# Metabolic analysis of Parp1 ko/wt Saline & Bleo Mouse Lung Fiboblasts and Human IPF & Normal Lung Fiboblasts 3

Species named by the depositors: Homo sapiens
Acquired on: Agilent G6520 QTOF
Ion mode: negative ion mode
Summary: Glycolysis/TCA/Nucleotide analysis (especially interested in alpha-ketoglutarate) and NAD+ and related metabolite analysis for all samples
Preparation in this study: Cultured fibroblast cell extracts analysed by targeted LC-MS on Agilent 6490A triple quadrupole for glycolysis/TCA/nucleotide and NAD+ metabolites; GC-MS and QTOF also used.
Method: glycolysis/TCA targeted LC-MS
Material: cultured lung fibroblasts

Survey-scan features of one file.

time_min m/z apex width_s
5.08 271.089 1.0e3 33
5.08 154.944 6.9e2 19
5.08 187.099 6.0e2 14
5.10 239.125 1.4e3 18
5.10 533.288 8.4e2 37
5.10 1007.992 7.8e2 10
5.10 449.323 7.0e2 33
5.10 211.063 5.7e2 10
5.11 507.272 1.2e3 36
5.11 215.165 8.6e2 21
5.11 289.114 5.5e2 8
5.13 153.031 1.4e3 67
5.13 214.186 8.6e2 20
5.13 319.228 7.0e2 29
5.13 994.032 6.5e2 32
5.15 218.033 8.8e2 17
5.15 123.043 7.0e2 44
5.16 151.050 6.9e2 16
5.16 249.973 6.0e2 14
5.16 248.174 5.9e2 21
5.18 174.991 9.0e2 32
5.18 351.223 7.5e2 12
5.20 171.101 9.9e2 31
5.20 1008.008 8.5e2 7
5.20 176.985 8.3e2 6
5.20 214.189 7.0e2 21
5.20 94.924 5.5e2 42
5.21 235.180 1.2e3 21
5.21 223.169 1.2e3 38
5.21 198.075 7.0e2 29
5.23 715.971 8.6e2 26
5.23 796.019 8.0e2 33
5.23 529.258 6.8e2 46
5.23 828.989 6.7e2 34
5.23 379.081 6.6e2 16
5.23 968.996 6.6e2 31
5.23 1034.988 5.6e2 53
5.25 212.083 7.7e2 5
5.26 309.175 7.2e2 13
5.26 685.610 6.0e2 12
5.28 355.051 7.8e2 16
5.30 355.047 7.7e2 21
5.30 572.478 6.5e2 32
5.30 195.137 6.5e2 8
5.30 388.819 6.1e2 34
5.31 200.173 8.8e2 27
5.31 483.265 8.1e2 16
5.31 337.232 6.3e2 15
5.33 183.006 1.1e3 33
5.33 257.235 7.5e2 7
5.35 259.097 6.0e2 20
5.35 242.083 5.7e2 28
5.36 371.060 1.0e3 12
5.36 1062.016 9.3e2 107
5.36 185.152 7.6e2 10
5.36 1007.997 6.9e2 14
5.36 242.220 6.3e2 11
5.38 242.215 8.3e2 10
5.38 225.080 7.7e2 20
5.38 209.069 6.3e2 13
5.38 267.230 5.9e2 19
5.38 245.130 5.5e2 8
5.40 685.601 5.5e2 19
5.41 223.166 1.2e3 10
5.41 342.152 5.6e2 15
5.43 309.169 8.9e2 9
5.43 978.967 7.5e2 8
5.43 434.334 6.2e2 50
5.45 300.260 1.4e3 36
5.45 244.139 1.2e3 13
5.45 265.150 7.8e2 9
5.45 152.040 7.6e2 20
5.45 112.984 6.7e2 24
5.45 351.222 6.3e2 7
5.45 254.219 6.2e2 20
5.45 302.221 5.6e2 8
5.46 176.988 9.5e2 28
5.46 248.041 6.6e2 7
5.46 757.988 6.1e2 13
5.50 300.204 8.8e2 25
5.50 298.996 8.2e2 5
5.50 243.194 7.0e2 14
5.51 277.019 1.1e3 18
5.51 249.185 7.9e2 11
5.51 340.997 5.7e2 17
5.53 311.171 7.1e2 8
5.53 379.081 7.1e2 12
5.53 371.059 6.3e2 8
5.55 215.165 8.8e2 16
5.55 337.229 5.9e2 14
5.55 174.052 5.7e2 9
5.55 656.573 5.6e2 79
5.56 586.495 7.2e2 75
5.56 483.276 7.1e2 5
5.56 112.987 6.6e2 8
5.58 327.229 9.0e2 5
5.58 263.052 6.8e2 19
5.58 267.158 6.6e2 30
5.58 329.242 6.2e2 13
5.58 218.034 6.1e2 9
